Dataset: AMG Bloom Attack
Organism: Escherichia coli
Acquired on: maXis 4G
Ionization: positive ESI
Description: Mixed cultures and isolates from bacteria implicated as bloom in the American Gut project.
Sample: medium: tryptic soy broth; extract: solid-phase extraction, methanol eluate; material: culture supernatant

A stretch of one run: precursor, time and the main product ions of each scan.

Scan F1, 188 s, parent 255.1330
strong (>30%): 255.133 227.132 181.116
medium (5-30%): 209.117 154.101 228.136 237.118 182.118 182.101
weak (<5%): 140.081

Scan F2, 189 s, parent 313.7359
strong (>30%): 273.193 116.095 178.099 301.194 206.099
medium (5-30%): 86.115 160.085 274.196 302.197 179.101 188.085 205.116 186.137
weak (<5%): 133.066

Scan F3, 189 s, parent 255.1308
strong (>30%): 255.130 227.130 181.113
medium (5-30%): 209.115 228.133 154.098 237.118 182.101 195.154
weak (<5%): 155.102 145.100

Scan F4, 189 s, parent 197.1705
strong (>30%): 197.170
medium (5-30%): 169.168 98.080 154.105
weak (<5%): 153.094 124.117 123.113 136.129 141.171 168.150 137.138 150.163 180.122 152.139 107.106 149.115 125.102 100.092 153.173 110.078 114.087 128.099 180.142 161.143 178.145 124.146 149.129 159.067

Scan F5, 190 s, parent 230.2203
strong (>30%): 132.128 86.113
medium (5-30%): 99.098 184.205 230.218 87.115
weak (<5%): 181.134 133.133

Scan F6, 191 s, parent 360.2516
strong (>30%): 360.254 300.217 270.204 358.320 103.058 244.176 202.162 282.206 116.091
medium (5-30%): 258.198 180.120 296.220 156.110 168.113 223.221 314.234 301.221 214.129 342.227 170.127 155.100 288.228 358.256 224.227 324.221 230.156 165.103 198.136 222.140 298.194 227.152 212.123 182.123 149.112 130.093 341.240

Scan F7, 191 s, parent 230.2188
strong (>30%): 132.127 86.112
medium (5-30%): 99.099 181.129 184.206 133.132 185.207
weak (<5%): 87.114

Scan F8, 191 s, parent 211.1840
strong (>30%): 211.184
medium (5-30%): 86.112 98.077 154.103
weak (<5%): 183.186 114.113 87.111 155.181 138.153 164.131 150.122 156.108 127.107 193.117 193.171 108.085 149.136 97.074 166.151 148.093 167.086 209.170 121.095 186.115 168.174 182.148 149.156

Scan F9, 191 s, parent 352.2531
strong (>30%): 235.153 179.151 352.253
medium (5-30%): 123.078 236.155

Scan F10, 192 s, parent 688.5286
strong (>30%): 249.205 326.268 440.330 244.172 229.196
medium (5-30%): 221.205 193.205 251.146 245.172 250.209 364.252 327.270 336.254 147.106 153.130 137.132 227.157 120.102 194.208 441.332 230.199 344.241 116.088 319.219 123.113 86.112
weak (<5%): 255.196 135.114 309.187 151.149 222.221 130.072 206.115 179.148 261.169 365.253

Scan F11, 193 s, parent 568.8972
strong (>30%): 299.191 193.131 86.111 229.194 245.160
medium (5-30%): 230.149 251.222 209.171 116.091 279.220 365.283 360.260 231.159 101.087 194.135 244.169 180.135 155.107 120.102 399.275 300.188 107.066 179.148 567.361 210.173 207.150 253.211 336.225 323.234 310.212 198.163 183.195 426.273 226.157 195.139 182.132

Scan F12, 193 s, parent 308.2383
strong (>30%): 182.113 136.099
medium (5-30%): 165.082 127.133 183.116 137.102 123.064 119.068
